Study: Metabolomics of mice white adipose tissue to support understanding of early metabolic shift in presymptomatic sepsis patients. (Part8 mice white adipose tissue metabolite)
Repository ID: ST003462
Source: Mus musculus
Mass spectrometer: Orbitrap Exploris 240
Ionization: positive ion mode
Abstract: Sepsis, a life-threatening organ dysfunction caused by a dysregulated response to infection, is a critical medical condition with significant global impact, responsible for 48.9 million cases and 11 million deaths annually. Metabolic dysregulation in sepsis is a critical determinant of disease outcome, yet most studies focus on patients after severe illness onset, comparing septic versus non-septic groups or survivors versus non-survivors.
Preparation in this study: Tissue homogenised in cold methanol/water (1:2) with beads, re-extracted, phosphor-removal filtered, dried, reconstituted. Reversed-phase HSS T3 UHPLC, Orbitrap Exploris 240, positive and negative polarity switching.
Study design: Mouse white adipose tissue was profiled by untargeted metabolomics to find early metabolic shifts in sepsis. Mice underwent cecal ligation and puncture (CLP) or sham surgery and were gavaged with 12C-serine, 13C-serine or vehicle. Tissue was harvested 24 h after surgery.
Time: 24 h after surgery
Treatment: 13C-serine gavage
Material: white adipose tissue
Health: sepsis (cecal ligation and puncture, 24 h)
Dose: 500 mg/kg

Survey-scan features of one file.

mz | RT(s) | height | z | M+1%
132.958 | 2 | 8.3e5 | - | -
117.959 | 6 | 8.6e5 | - | -
150.969 | 6 | 7.6e5 | - | -
278.889 | 7 | 7.8e4 | - | -
130.963 | 8 | 1.2e5 | - | -
118.979 | 8 | 1.1e5 | - | -
481.818 | 8 | 7.6e4 | - | -
485.811 | 8 | 7.3e4 | - | -
104.963 | 8 | 2.9e5 | - | -
159.982 | 8 | 7.4e4 | - | -
173.961 | 8 | 7.3e4 | - | -
103.979 | 10 | 7.2e4 | - | -
79.956 | 11 | 4.6e5 | - | -
96.982 | 11 | 2.0e5 | - | -
81.954 | 11 | 1.9e5 | - | -
119.959 | 11 | 1.8e5 | - | -
97.966 | 11 | 9.5e4 | - | -
173.029 | 12 | 2.6e5 | - | -
403.860 | 13 | 8.4e4 | 1 | 21
98.980 | 14 | 9.9e4 | - | -
157.018 | 14 | 7.9e4 | - | -
118.086 | 15 | 8.7e5 | - | -
159.013 | 16 | 7.7e5 | 1 | 3
158.017 | 16 | 8.0e4 | - | -
417.840 | 16 | 1.6e5 | - | -
430.823 | 19 | 7.7e4 | - | -
258.901 | 21 | 9.9e4 | - | -
132.958 | 22 | 8.4e5 | - | -
429.824 | 22 | 1.3e5 | - | -
431.819 | 23 | 4.8e5 | 1 | 19
418.811 | 23 | 1.1e5 | 1 | 21
118.086 | 26 | 8.8e5 | - | -
400.800 | 31 | 2.0e5 | 1 | 18
132.958 | 32 | 5.4e5 | - | -
115.963 | 32 | 1.1e5 | - | -
480.836 | 34 | 1.2e5 | - | -
132.958 | 37 | 4.8e5 | - | -
460.830 | 37 | 8.6e4 | - | -
462.825 | 37 | 3.1e5 | - | -
172.992 | 39 | 1.9e5 | - | -
281.899 | 39 | 8.6e4 | - | -
463.808 | 45 | 7.3e4 | - | -
135.969 | 46 | 3.8e5 | - | -
89.964 | 47 | 6.8e5 | - | -
263.889 | 47 | 2.5e5 | - | -
264.873 | 48 | 2.8e5 | - | -
90.971 | 50 | 1.0e5 | - | -
137.970 | 50 | 7.3e4 | - | -
484.828 | 50 | 1.2e5 | - | -
176.972 | 54 | 2.0e5 | - | -
282.883 | 54 | 1.1e5 | - | -
305.148 | 55 | 3.7e5 | 1 | 11
73.969 | 55 | 3.3e5 | - | -
303.148 | 55 | 2.7e5 | - | -
265.145 | 55 | 2.5e5 | 1 | 10
293.119 | 55 | 2.1e5 | - | -
204.220 | 55 | 1.9e5 | - | -
118.966 | 55 | 1.6e5 | - | -
295.119 | 55 | 1.3e5 | - | -
217.239 | 55 | 1.0e5 | - | -
297.116 | 55 | 7.3e4 | - | -
85.089 | 55 | 7.2e4 | - | -
162.956 | 55 | 1.2e5 | - | -
177.956 | 57 | 9.3e4 | - | -
72.081 | 58 | 6.8e5 | - | -
248.090 | 58 | 2.7e5 | 1 | 11
208.087 | 58 | 1.8e5 | - | -
75.092 | 58 | 1.5e5 | - | -
112.112 | 58 | 1.4e5 | - | -
147.163 | 58 | 1.0e5 | - | -
246.090 | 58 | 9.4e4 | - | -
210.085 | 58 | 7.8e4 | - | -
102.970 | 60 | 6.1e5 | - | -
130.965 | 61 | 7.9e5 | - | -
148.976 | 61 | 5.8e5 | - | -
248.900 | 61 | 5.1e5 | 1 | 5
232.928 | 61 | 4.4e5 | - | -
216.951 | 61 | 3.9e5 | - | -
86.993 | 61 | 3.6e5 | - | -
116.986 | 61 | 3.5e5 | - | -
101.008 | 61 | 2.8e5 | - | -
132.998 | 61 | 2.3e5 | 1 | 9
234.961 | 61 | 2.3e5 | - | -
214.918 | 61 | 2.0e5 | - | -
230.890 | 61 | 1.9e5 | - | -
250.940 | 61 | 1.2e5 | - | -
266.911 | 61 | 9.7e4 | - | -
121.016 | 61 | 9.0e4 | - | -
114.988 | 61 | 9.0e4 | - | -
249.949 | 61 | 8.9e4 | 1 | 12
125.953 | 61 | 8.5e4 | - | -
218.984 | 61 | 8.3e4 | - | -
68.982 | 61 | 8.3e4 | - | -
166.986 | 61 | 7.3e4 | - | -
151.009 | 61 | 7.3e4 | - | -
378.858 | 61 | 7.1e4 | - | -
89.107 | 62 | 5.9e5 | - | -
73.084 | 62 | 1.9e5 | - | -
232.922 | 62 | 8.1e4 | 1 | 26
118.086 | 63 | 8.1e5 | - | -
116.071 | 63 | 3.2e5 | - | -
133.097 | 63 | 2.7e5 | - | -
115.087 | 63 | 9.3e4 | - | -
147.113 | 65 | 9.0e5 | - | -
304.894 | 65 | 7.1e5 | - | -
236.907 | 65 | 3.6e5 | - | -
174.009 | 65 | 3.0e5 | - | -
298.187 | 65 | 1.7e5 | - | -
83.060 | 65 | 1.6e5 | - | -
168.919 | 65 | 1.3e5 | - | -
113.084 | 65 | 9.1e4 | - | -
142.948 | 65 | 8.0e5 | - | -
169.095 | 65 | 7.9e5 | - | -
207.051 | 65 | 6.4e5 | - | -
283.019 | 65 | 5.4e5 | 1 | 9
320.868 | 65 | 3.1e5 | - | -
305.001 | 65 | 2.7e5 | - | -
156.042 | 65 | 2.1e5 | - | -
320.975 | 65 | 1.3e5 | - | -
140.068 | 65 | 1.1e5 | - | -
326.983 | 65 | 9.8e4 | - | -
127.039 | 65 | 9.7e4 | - | -
112.896 | 66 | 6.5e5 | - | -
120.966 | 66 | 3.2e5 | - | -
185.990 | 66 | 1.9e5 | - | -
155.079 | 66 | 1.8e5 | - | -
84.911 | 66 | 1.8e5 | - | -
297.034 | 66 | 1.3e5 | - | -
298.993 | 66 | 1.0e5 | - | -
82.945 | 67 | 5.8e5 | - | -
275.053 | 67 | 3.1e5 | - | -
261.037 | 67 | 2.2e5 | - | -
164.008 | 67 | 2.2e5 | - | -
263.013 | 67 | 1.7e5 | - | -
88.039 | 67 | 1.2e5 | - | -
225.016 | 67 | 1.0e5 | - | -
76.039 | 67 | 9.3e5 | - | -
241.031 | 67 | 8.7e5 | 1 | 7
130.086 | 67 | 5.9e5 | 1 | 7
142.026 | 67 | 3.4e5 | - | -
155.043 | 67 | 3.2e5 | - | -
98.984 | 67 | 3.1e5 | - | -
185.960 | 67 | 2.8e5 | - | -
109.028 | 67 | 1.6e5 | - | -
84.081 | 67 | 1.3e5 | - | -
161.128 | 68 | 4.8e5 | - | -
116.034 | 68 | 2.9e5 | - | -
114.091 | 68 | 2.8e5 | - | -
191.139 | 68 | 2.7e5 | - | -
87.055 | 68 | 2.7e5 | - | -
173.021 | 68 | 2.6e5 | - | -
163.978 | 68 | 2.4e5 | - | -
74.024 | 68 | 1.9e5 | - | -
157.074 | 68 | 1.7e5 | - | -
420.015 | 68 | 1.6e5 | - | -
309.166 | 68 | 1.5e5 | - | -
316.982 | 68 | 1.4e5 | - | -
412.113 | 68 | 1.3e5 | - | -
107.930 | 68 | 1.2e5 | - | -
127.021 | 68 | 1.1e5 | - | -
218.150 | 68 | 1.1e5 | - | -
420.931 | 69 | 7.7e5 | - | -
108.011 | 69 | 5.0e5 | - | -
251.037 | 69 | 4.7e5 | - | -
185.071 | 69 | 4.3e5 | - | -
405.968 | 69 | 3.3e5 | - | -
125.000 | 69 | 3.1e5 | - | -
196.968 | 69 | 2.9e5 | - | -
222.029 | 69 | 2.8e5 | - | -
109.076 | 69 | 1.9e5 | - | -
398.033 | 69 | 1.5e5 | - | -
146.982 | 69 | 1.2e5 | - | -
204.087 | 69 | 8.6e4 | - | -
273.019 | 69 | 8.2e4 | - | -
291.980 | 69 | 8.1e4 | - | -
175.144 | 69 | 7.1e5 | - | -
272.089 | 69 | 4.0e5 | - | -
273.969 | 69 | 3.9e5 | - | -
362.009 | 69 | 3.1e5 | - | -
492.004 | 69 | 2.9e5 | - | -
216.063 | 69 | 1.8e5 | - | -
283.998 | 69 | 1.4e5 | - | -
275.967 | 69 | 1.2e5 | - | -
252.144 | 69 | 8.2e4 | - | -
92.016 | 70 | 1.7e5 | - | -
172.992 | 70 | 1.3e5 | - | -
189.980 | 71 | 9.5e4 | - | -
74.060 | 71 | 6.3e5 | - | -
101.071 | 71 | 4.2e5 | - | -
326.108 | 71 | 3.3e5 | 1 | 11
290.087 | 71 | 2.3e5 | - | -
308.098 | 71 | 1.4e5 | - | -
148.074 | 71 | 1.3e5 | - | -
247.001 | 71 | 9.2e4 | - | -
148.097 | 71 | 8.2e4 | - | -
169.058 | 72 | 2.5e5 | - | -
151.048 | 72 | 7.2e4 | - | -
132.066 | 73 | 5.9e5 | 1 | 5
73.969 | 73 | 3.3e5 | - | -
80.049 | 73 | 2.4e5 | - | -
102.091 | 73 | 2.4e5 | - | -
158.092 | 73 | 1.4e5 | - | -
348.006 | 73 | 1.4e5 | - | -
346.998 | 73 | 1.3e5 | - | -
152.032 | 73 | 8.3e4 | - | -
283.110 | 73 | 8.3e5 | - | -
102.055 | 73 | 7.0e5 | 1 | 5
296.066 | 73 | 4.2e5 | - | -
192.123 | 73 | 3.3e5 | - | -
135.081 | 73 | 2.7e5 | - | -
140.143 | 73 | 2.7e5 | - | -
106.086 | 73 | 2.3e5 | - | -
247.985 | 73 | 1.8e5 | - | -
124.087 | 73 | 1.7e5 | - | -
76.076 | 73 | 1.7e5 | - | -
357.027 | 73 | 1.3e5 | - | -
176.116 | 73 | 1.3e5 | - | -
432.222 | 73 | 1.0e5 | - | -
358.035 | 73 | 9.9e4 | - | -
306.088 | 73 | 9.5e4 | - | -
152.086 | 73 | 9.3e4 | - | -
130.098 | 73 | 7.5e4 | - | -
178.107 | 73 | 7.2e4 | - | -
229.049 | 74 | 3.1e5 | - | -
446.159 | 74 | 3.0e5 | - | -
280.995 | 74 | 1.9e5 | - | -
409.112 | 74 | 1.6e5 | - | -
247.059 | 74 | 1.5e5 | - | -
107.086 | 74 | 1.2e5 | - | -
228.053 | 74 | 9.2e4 | - | -
391.102 | 74 | 7.5e4 | - | -
219.027 | 75 | 5.8e5 | 1 | 9
103.087 | 75 | 5.0e5 | - | -
224.094 | 75 | 3.1e5 | - | -
145.050 | 75 | 3.1e5 | 1 | 12
85.028 | 75 | 2.9e5 | - | -
160.097 | 75 | 2.5e5 | - | -
127.039 | 75 | 1.4e5 | - | -
205.068 | 75 | 1.0e5 | - | -
132.102 | 75 | 1.0e5 | - | -
162.076 | 75 | 9.0e4 | - | -
97.028 | 75 | 8.2e4 | - | -
148.114 | 76 | 2.9e5 | - | -
163.060 | 76 | 2.7e5 | - | -
227.114 | 76 | 2.2e5 | - | -
122.027 | 76 | 1.1e5 | - | -
123.055 | 76 | 8.8e4 | - | -
159.946 | 76 | 7.1e4 | - | -
313.310 | 77 | 2.0e5 | - | -
90.091 | 77 | 1.6e5 | - | -
235.165 | 77 | 4.6e5 | - | -
72.937 | 77 | 9.8e4 | - | -
310.113 | 77 | 7.4e4 | - | -
322.879 | 77 | 7.1e4 | - | -
159.076 | 78 | 9.0e5 | - | -
176.103 | 78 | 7.2e5 | - | -
150.113 | 78 | 2.0e5 | - | -
113.071 | 78 | 1.1e5 | - | -
140.068 | 78 | 9.2e4 | - | -
241.130 | 79 | 5.6e5 | - | -
233.063 | 79 | 2.0e5 | - | -
210.097 | 79 | 1.8e5 | - | -
166.053 | 79 | 1.8e5 | - | -
257.247 | 79 | 1.6e5 | - | -
462.825 | 79 | 8.7e4 | - | -
168.087 | 79 | 5.3e5 | - | -
146.081 | 79 | 1.5e5 | - | -
132.066 | 79 | 1.0e5 | - | -
228.108 | 79 | 9.6e4 | - | -
164.128 | 80 | 3.0e5 | - | -
114.091 | 80 | 2.4e5 | - | -
150.076 | 80 | 2.1e5 | - | -
126.055 | 80 | 1.8e5 | - | -
133.050 | 80 | 1.5e5 | - | -
263.889 | 80 | 1.2e5 | - | -
186.076 | 81 | 7.3e5 | 1 | 12
244.079 | 81 | 6.7e5 | 1 | 11
138.055 | 81 | 3.7e5 | - | -
168.066 | 81 | 2.9e5 | - | -
222.097 | 81 | 2.2e5 | - | -
260.053 | 81 | 1.8e5 | - | -
144.066 | 81 | 1.7e5 | - | -
366.139 | 81 | 1.5e5 | - | -
406.132 | 81 | 1.0e5 | - | -
89.964 | 81 | 5.8e5 | - | -
104.071 | 81 | 4.8e5 | - | -
308.098 | 81 | 1.8e5 | - | -
87.044 | 82 | 4.4e5 | - | -
80.049 | 82 | 2.9e5 | - | -
86.060 | 82 | 2.4e5 | - | -
239.021 | 83 | 6.5e5 | - | -
292.904 | 83 | 2.3e5 | - | -
191.972 | 83 | 1.9e5 | - | -
114.055 | 83 | 1.6e5 | - | -
193.151 | 83 | 8.1e5 | - | -
66.116 | 83 | 2.3e5 | - | -
66.115 | 83 | 1.9e5 | - | -
310.914 | 83 | 1.4e5 | - | -
129.102 | 83 | 9.5e4 | - | -
111.148 | 84 | 8.4e5 | - | -
102.091 | 84 | 6.4e5 | - | -
85.028 | 84 | 6.3e5 | - | -
163.110 | 84 | 5.2e5 | - | -
68.130 | 84 | 3.0e5 | - | -
68.129 | 84 | 1.3e5 | - | -
115.963 | 84 | 1.3e5 | - | -
69.045 | 85 | 8.0e5 | - | -
203.086 | 85 | 5.6e5 | - | -
88.076 | 85 | 3.8e5 | - | -
118.943 | 85 | 1.8e5 | - | -
140.070 | 85 | 1.6e5 | - | -
252.897 | 85 | 8.8e4 | - | -
247.042 | 86 | 3.5e5 | - | -
119.959 | 86 | 1.9e5 | - | -
242.087 | 86 | 7.8e4 | - | -
76.076 | 87 | 3.4e5 | - | -
114.091 | 87 | 3.3e5 | - | -
224.076 | 87 | 1.0e5 | - | -
462.825 | 87 | 9.4e4 | - | -
182.102 | 87 | 8.9e4 | - | -
366.139 | 87 | 8.0e4 | - | -
384.150 | 87 | 7.6e4 | - | -
406.132 | 87 | 7.5e4 | - | -
258.110 | 87 | 7.9e4 | - | -
244.079 | 88 | 5.5e5 | 1 | 10
222.097 | 88 | 4.3e5 | 1 | 11
337.161 | 88 | 3.6e5 | - | -
144.065 | 88 | 2.1e5 | - | -
162.076 | 88 | 1.9e5 | - | -
215.995 | 88 | 1.5e5 | - | -
260.053 | 88 | 1.1e5 | - | -
252.144 | 88 | 1.1e5 | - | -
126.055 | 88 | 1.1e5 | - | -
186.076 | 89 | 7.0e5 | 1 | 10
168.066 | 89 | 2.4e5 | 1 | 12
120.066 | 89 | 1.1e5 | - | -
173.042 | 90 | 3.6e5 | - | -
189.135 | 90 | 2.2e5 | - | -
168.087 | 90 | 1.6e5 | - | -
115.087 | 90 | 1.2e5 | - | -
189.039 | 90 | 1.1e5 | - | -
150.076 | 90 | 7.6e4 | - | -
384.150 | 91 | 3.0e5 | 1 | 14
176.128 | 91 | 2.2e5 | - | -
406.132 | 91 | 1.4e5 | - | -
129.066 | 91 | 8.3e4 | - | -
206.102 | 92 | 1.9e5 | - | -
187.058 | 92 | 1.5e5 | - | -
182.102 | 92 | 7.6e4 | - | -
103.050 | 92 | 7.5e4 | - | -
133.074 | 93 | 8.1e5 | - | -
163.940 | 93 | 2.6e5 | - | -
232.001 | 93 | 2.1e5 | - | -
134.961 | 93 | 2.0e5 | - | -
177.956 | 93 | 1.9e5 | - | -
136.048 | 93 | 1.0e5 | - | -
154.059 | 93 | 9.6e4 | - | -
112.051 | 93 | 8.5e4 | - | -
146.937 | 93 | 8.4e4 | - | -
159.946 | 93 | 8.4e4 | - | -
258.988 | 93 | 7.1e4 | - | -
162.956 | 93 | 5.5e5 | - | -
143.082 | 93 | 3.3e5 | - | -
252.144 | 93 | 2.4e5 | - | -
172.992 | 93 | 2.4e5 | - | -
100.076 | 93 | 2.3e5 | - | -
308.098 | 93 | 2.0e5 | - | -
276.192 | 93 | 1.9e5 | - | -
119.959 | 93 | 1.7e5 | - | -
87.044 | 93 | 1.5e5 | - | -
90.971 | 93 | 1.3e5 | - | -
83.060 | 93 | 1.2e5 | - | -
72.961 | 93 | 1.1e5 | - | -
94.065 | 93 | 8.8e4 | - | -
127.050 | 93 | 8.4e4 | - | -
218.113 | 93 | 7.8e4 | - | -
322.879 | 93 | 7.8e4 | - | -
255.108 | 93 | 7.7e4 | - | -
201.087 | 93 | 7.1e4 | - | -
260.197 | 94 | 2.2e5 | 1 | 14
274.092 | 94 | 1.1e5 | - | -
215.016 | 95 | 3.2e5 | - | -
292.103 | 95 | 2.9e5 | - | -
277.089 | 95 | 8.4e4 | - | -
134.118 | 96 | 2.7e5 | - | -
225.124 | 96 | 7.7e4 | - | -
186.106 | 96 | 5.9e5 | 1 | 10
292.018 | 97 | 2.1e5 | - | -
365.105 | 97 | 9.6e4 | - | -
294.016 | 97 | 9.3e4 | - | -
521.106 | 97 | 8.3e4 | - | -
161.092 | 99 | 1.2e5 | - | -
90.091 | 99 | 8.0e4 | - | -
125.071 | 99 | 7.4e4 | - | -
175.108 | 99 | 1.0e5 | - | -
163.060 | 100 | 3.1e5 | - | -
88.076 | 100 | 2.7e5 | - | -
145.050 | 100 | 1.3e5 | - | -
217.068 | 101 | 3.2e5 | 1 | 11
85.028 | 101 | 1.4e5 | - | -
